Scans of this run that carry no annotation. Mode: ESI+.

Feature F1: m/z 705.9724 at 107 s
Minor (5-25%) at m/z 210.9151	242.0450	327.1841	386.9847	399.9728	402.9645	404.9473	437.3876	444.9212	451.9912	454.0205	471.0101	479.1206	488.5607	496.9964	517.9987	526.9161	532.4402	555.8266	567.5510	579.7318	582.4084	590.0547	598.4841	602.0147	644.8713	645.0246.
Dominant (above 60% of base peak) at m/z 644.0107.

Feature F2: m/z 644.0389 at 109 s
Minor (5-25%) at m/z 177.1302	202.9873	233.9717	250.0568	303.0491	311.9417	313.1157	329.0283	332.9428	334.9407	354.3411	364.9794	372.9745	435.0725	447.0088	458.8230	507.8985	516.4137	547.4799	562.1743	582.0231	619.9493	621.9697	622.0291	641.9959.
Major (25-60%) at m/z 602.0267	641.5078.
Dominant (above 60% of base peak) at m/z 641.0007.

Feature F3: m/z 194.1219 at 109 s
Minor (5-25%) at m/z 121.0958	126.1024	161.0603	172.9767.
Major (25-60%) at m/z 135.0687	136.9313	158.9948	176.9450.
Dominant (above 60% of base peak) at m/z 135.0446.

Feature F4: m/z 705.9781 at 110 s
Trace (below 5%) at m/z 228.9197	239.9186	286.9778	316.8890	328.0222	373.9809	456.9376	561.2563	601.8633	623.0209	637.4266	637.9471.
Minor (5-25%) at m/z 165.0103	376.9403	401.0698	482.3496	484.0752	525.4514	530.7941	580.8950	582.0363	602.0143	643.8732	646.0167	675.0516	705.9836.
Major (25-60%) at m/z 645.0159.
Dominant (above 60% of base peak) at m/z 644.0115.

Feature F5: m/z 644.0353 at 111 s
Minor (5-25%) at m/z 210.9192	213.1134	224.9976	243.0883	246.9279	254.9287	271.9960	287.9436	371.9649	374.9421	389.9778	443.7501	459.1074	466.1156	468.9600	479.9726	520.0389	537.9972	540.0112	542.3410	582.0056	641.0579	641.9983.
Major (25-60%) at m/z 182.9440	328.9897	603.0389.
Dominant (above 60% of base peak) at m/z 602.0312	640.9921.

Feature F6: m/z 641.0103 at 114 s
Minor (5-25%) at m/z 225.9519	242.9342	244.1105	267.9430	291.1953	319.1288	333.9298	334.8713	370.9334	393.9805	404.1625	433.0372	452.0818	493.9055	507.8857	509.0580	540.6860	564.0228	577.6432	582.0079	604.0269	617.9034	617.9959	619.9459	625.1140	626.5867.
Major (25-60%) at m/z 602.0255.
Dominant (above 60% of base peak) at m/z 641.0130.

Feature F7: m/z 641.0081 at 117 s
Minor (5-25%) at m/z 140.9960	165.0840	179.0039	283.1210	286.8952	304.8590	309.0003	319.1724	333.9880	352.9399	368.2177	418.9728	447.1347	459.9279	462.5430	472.1854	516.3262	517.9869	522.0015	523.0432	530.4846	542.5359	564.7656	596.1384	622.0330.
Major (25-60%) at m/z 582.0178.
Dominant (above 60% of base peak) at m/z 602.0201	641.0070.

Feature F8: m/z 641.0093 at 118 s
Minor (5-25%) at m/z 207.9512	244.9292	273.1051	299.1521	334.9406	334.9689	337.1059	346.9385	360.0147	373.0779	392.0038	430.9564	432.9859	464.0879	498.0025	507.8596	518.0151	521.9982	595.2138	601.9705.
Major (25-60%) at m/z 273.0668	447.9572	452.1210	462.4610	467.4065	561.9983.
Dominant (above 60% of base peak) at m/z 602.0193	641.0117.

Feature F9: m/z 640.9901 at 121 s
Minor (5-25%) at m/z 163.0904	204.0983	249.1699	254.9311	267.0566	270.0045	283.9702	285.0605	294.8889	330.0982	339.0562	371.9210	401.0863	445.9367	450.9673	454.2277	457.9901	461.0924	481.9282	494.5658	518.4924	542.6250	601.8440	603.0557	613.4423	615.9648.
Major (25-60%) at m/z 640.9987.
Dominant (above 60% of base peak) at m/z 602.0220.

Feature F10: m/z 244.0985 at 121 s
Trace (below 5%) at m/z 185.0437	232.9292.
Minor (5-25%) at m/z 87.1035	107.0510	131.0499	132.0971	133.1023	142.0362	147.9765	179.0043	181.0168	197.0127	202.8863	211.1345	216.0341	244.1005.
Dominant (above 60% of base peak) at m/z 86.0954.

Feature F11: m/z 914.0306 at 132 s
Minor (5-25%) at m/z 180.8336	204.0909	294.0149	295.0206	299.9424	315.0019	405.4355	410.3464	436.6912	485.5624	500.4418	509.0363	514.1006	521.2902	534.4409	556.6395	561.4091	563.0331	620.6091	624.3585	641.1481	643.9998	645.0040	656.4548	673.9680	694.4279	695.1276.
Dominant (above 60% of base peak) at m/z 293.0163.

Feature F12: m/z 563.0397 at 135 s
Trace (below 5%) at m/z 143.1872	177.9708	181.1029	247.1121	292.1166	295.1182	308.9863	348.1889	406.8491	430.5138	436.1124	450.2433	502.9720	542.2380	543.1873	546.2822	553.0259.
Minor (5-25%) at m/z 137.0612	196.0860	271.0323	294.0146	295.0088	314.9966	345.0046	363.0096	403.0646	519.2197.
Dominant (above 60% of base peak) at m/z 293.0146.

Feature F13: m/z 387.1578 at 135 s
Minor (5-25%) at m/z 111.1151	115.9513	118.0856	119.0856	128.9843	143.0387	208.0621	229.1131	239.1158	250.1430	279.1456	284.9998	291.0003	293.0175	301.0925	303.1347	322.0706	324.1209	344.6789	344.9944	345.1350	350.1426	357.0002	362.9254	363.0144	370.2061	385.2043.
Dominant (above 60% of base peak) at m/z 387.1570.

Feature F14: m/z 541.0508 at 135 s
Minor (5-25%) at m/z 86.0921	147.1105	195.9832	231.9970	271.9835	272.0348	273.0338	285.2832	295.1610	345.0114	348.0970	351.1028	364.0144	409.9421	416.4651	423.6507	428.9945	445.9183	448.0298	448.0676	450.7853	468.9435	498.2308	503.1222	513.3204	521.1219.
Major (25-60%) at m/z 156.0107.
Dominant (above 60% of base peak) at m/z 271.0322.

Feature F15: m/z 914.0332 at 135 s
Minor (5-25%) at m/z 205.0699	292.9585	294.0109	313.0352	392.0308	424.9240	432.6707	470.9821	475.9665	508.1145	508.4304	530.3455	543.1221	584.3396	608.8972	623.0214	641.0484	644.0012	649.6476	683.8361	764.1705	781.5302	801.0857	826.5762	878.9668	886.0691	890.1257.
Dominant (above 60% of base peak) at m/z 293.0137.

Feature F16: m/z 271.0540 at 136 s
Trace (below 5%) at m/z 93.0535	158.0107.
Minor (5-25%) at m/z 92.0493	108.0441	116.0277	157.0176.
Dominant (above 60% of base peak) at m/z 156.0119.

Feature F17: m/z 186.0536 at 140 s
Trace (below 5%) at m/z 167.0916.
Minor (5-25%) at m/z 84.9606	102.9532	124.0795	138.0898	151.0391	163.1154	180.0226.
Dominant (above 60% of base peak) at m/z 186.0534.

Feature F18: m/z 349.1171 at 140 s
Trace (below 5%) at m/z 136.0803	147.0433	159.1131	185.0377	185.9960	194.0747	196.0288	202.0126	229.9250	249.1018	256.0526	263.0187	274.0884	277.0422	285.1748	292.0516	325.0909	340.6517	347.4309.
Minor (5-25%) at m/z 120.0824	164.0740	178.1358	187.0578	204.0670	204.2196	219.1443	229.0292.
Dominant (above 60% of base peak) at m/z 186.0532.

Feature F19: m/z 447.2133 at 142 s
Minor (5-25%) at m/z 123.0553	129.1022	159.0946	211.0747	217.0485	226.0942	236.9183	253.0853	255.0252	270.1457	271.0966	271.1259	272.0978	273.0345	290.1429	302.0875	335.0644	339.1284	340.1115	384.1873	402.1871	412.1693	430.1730	439.2218	442.0348	442.5204.
Major (25-60%) at m/z 401.2063.
Dominant (above 60% of base peak) at m/z 447.2122.

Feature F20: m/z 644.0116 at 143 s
Trace (below 5%) at m/z 187.1117	205.0279	213.1248	226.9146	246.0132	291.0244	293.0667	296.0225	312.1992	339.9498	345.1760	363.0064	379.8379	385.9327	402.1387	457.0179	479.0557	496.0151	510.0335	530.7713	570.9639	582.0152	602.0250	613.7997	642.0103.
Minor (5-25%) at m/z 640.9979	641.2542.
Dominant (above 60% of base peak) at m/z 644.0103.

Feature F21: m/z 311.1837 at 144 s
Trace (below 5%) at m/z 112.0491	148.0622	209.0554	211.0613	274.7084	276.0208	300.0651.
Minor (5-25%) at m/z 84.0762	127.0399	149.0640	156.0845	177.0083	200.0560	207.0314	223.0300	226.1217	230.9302	235.0300	250.1071	250.8699	251.1296	273.0639	285.0984	293.1636	295.1869	298.0418	303.1060.
Dominant (above 60% of base peak) at m/z 311.1836.

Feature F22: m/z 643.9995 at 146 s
Minor (5-25%) at m/z 132.0444	160.0728	164.9123	193.9469	254.9157	261.1417	268.0398	298.0777	303.9705	316.9544	352.9472	359.1573	360.0803	406.4034	428.2995	452.8531	496.2140	503.5429	519.9511	580.5690	582.0096	614.8345	637.9717.
Major (25-60%) at m/z 392.8949	508.6198	602.0263	641.2144.
Dominant (above 60% of base peak) at m/z 641.0007.

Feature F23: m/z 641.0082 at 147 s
Major (25-60%) at m/z 213.1268	214.0688	237.1096	248.0309	257.0881	257.1220	329.0036	329.9676	354.9035	413.1868	417.1845	467.5176	478.1737	496.9622	517.9346	540.6221	562.4214	565.1672	570.6497	577.8696	582.0104	592.5760	637.9905.
Dominant (above 60% of base peak) at m/z 212.9103	456.0033	526.5869	602.0312	641.0053.

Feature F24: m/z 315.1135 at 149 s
Minor (5-25%) at m/z 98.9763	112.0741	124.0783	137.0907	138.1088	143.1216	150.0627	157.1342	172.0337	186.1264	194.9593	205.0905	220.0282	234.9673	235.0184	238.0407	250.0163	268.1183	276.9324	277.0920	287.1174	303.1750	304.9457	306.1341	307.1298	313.1445.
Major (25-60%) at m/z 305.1250.
Dominant (above 60% of base peak) at m/z 149.0609.

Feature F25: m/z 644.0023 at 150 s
Trace (below 5%) at m/z 145.9971	187.1047	195.0963	255.1437	297.9564	337.0984	339.7330	428.2284	452.1684	498.1880	515.5013	519.0032	526.9308	529.5937	538.0297	566.0052	566.5218	584.0511	621.6469	622.0474	631.5364	637.9899	640.5082	641.4910	642.3629.
Minor (5-25%) at m/z 602.0195.
Major (25-60%) at m/z 640.9992.
Dominant (above 60% of base peak) at m/z 644.0087.

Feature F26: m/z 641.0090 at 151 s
Minor (5-25%) at m/z 129.9422	149.0569	195.0856	221.0577	224.1604	227.9845	239.0569	260.8117	299.1273	311.9474	339.6840	348.0953	393.9718	415.0009	415.9810	427.0759	481.7684	483.1283	514.8247	536.6065	550.8783	555.0760	580.9591	603.0352	632.6977.
Major (25-60%) at m/z 602.0224	621.9866.
Dominant (above 60% of base peak) at m/z 641.0111.

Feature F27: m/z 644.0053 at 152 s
Trace (below 5%) at m/z 152.8145	199.0979	247.9372	311.9429	353.9442	377.1640	398.0256	417.4477	470.0284	493.5999	505.8891	518.3867	541.0207	572.2236	575.9885	601.8989	628.7076	637.0140	641.4660	642.0110.
Minor (5-25%) at m/z 171.1109	359.8859	581.2509	602.0188	622.0325	641.0045	642.2789.
Dominant (above 60% of base peak) at m/z 644.0112.

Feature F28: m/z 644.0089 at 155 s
Trace (below 5%) at m/z 83.0198	147.9988	165.9451	204.9738	208.1106	215.0329	228.0718	230.8059	249.0379	271.2756	367.0068	386.1137	408.8347	412.1659	413.2859	421.4664	446.2036	540.0057	543.4883	563.8352	586.4351	622.0349	635.1975	641.4468	641.4995.
Minor (5-25%) at m/z 602.0279	641.0042.
Dominant (above 60% of base peak) at m/z 644.0087.

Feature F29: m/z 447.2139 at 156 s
Trace (below 5%) at m/z 331.1064	357.0301.
Minor (5-25%) at m/z 89.1056	123.0484	137.0292	181.0494	200.1516	239.0720	247.0745	253.0861	269.0737	296.0953	298.0830	313.1125	314.0796	315.0896	337.0662	339.1520	381.1334	407.0797	426.5109	428.1797.
Major (25-60%) at m/z 271.0973	297.0791	358.1031.
Dominant (above 60% of base peak) at m/z 357.0972	445.1985	447.2146.

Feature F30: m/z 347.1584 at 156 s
Trace (below 5%) at m/z 107.0524	116.0695	133.0775	137.0239	210.0467	214.9988	250.0984	265.0878	287.0374	297.1347	325.1045	339.2211.
Minor (5-25%) at m/z 86.0970	115.1379	187.1485	201.1297	215.1432	223.0741	233.1475	241.0991	256.0498	283.0610	311.0927	312.0937	331.2887	345.1510.
Major (25-60%) at m/z 204.0618.
Dominant (above 60% of base peak) at m/z 347.1605.

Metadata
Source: Homo sapiens
Mass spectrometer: impact
Study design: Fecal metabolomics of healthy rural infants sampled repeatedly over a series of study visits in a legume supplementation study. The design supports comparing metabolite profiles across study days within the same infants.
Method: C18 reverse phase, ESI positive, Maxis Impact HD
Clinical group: healthy
Material: feces
Extract: ethanol-water (9:1)
Time: day 0
Data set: Malawi Legume Study
Accession: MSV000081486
